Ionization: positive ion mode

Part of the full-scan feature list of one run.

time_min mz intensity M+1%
11.81 117.958 1.1e1 -
11.82 165.987 1.3e1 -
11.83 366.395 1.2e1 -
11.84 159.971 1.3e1 -
11.85 353.276 3.8e1 -
11.85 337.282 2.9e1 -
11.85 241.891 2.4e1 -
11.85 223.993 1.3e1 -
11.85 446.309 9.1e0 -
11.86 112.519 2.4e1 -
11.86 380.341 4.6e1 -
11.86 291.262 2.1e1 -
11.86 572.456 1.9e1 -
11.86 279.236 1.7e1 -
11.86 111.985 1.5e1 -
11.86 130.975 1.3e1 -
11.87 140.994 2.2e1 -
11.87 485.392 9.1e0 -
11.88 396.340 2.2e1 -
11.88 101.071 9.1e0 -
11.88 580.303 8.1e0 -
11.89 113.968 4.6e1 -
11.89 379.317 3.1e1 -
11.90 440.365 3.6e1 -
11.90 143.965 3.4e1 -
11.90 433.246 1.8e1 -
11.90 498.412 1.3e1 -
11.91 528.418 2.9e1 -
11.91 381.351 1.5e1 28
11.91 243.888 1.8e1 -
11.92 141.962 5.8e1 -
11.92 186.965 3.1e1 -
11.92 313.247 2.4e1 -
11.92 423.336 2.1e1 -
11.92 467.367 8.1e0 -
11.93 484.393 4.4e1 -
11.93 128.956 3.1e1 -
11.93 489.348 1.5e1 -
11.94 440.370 3.7e1 -
11.95 433.238 1.3e1 -
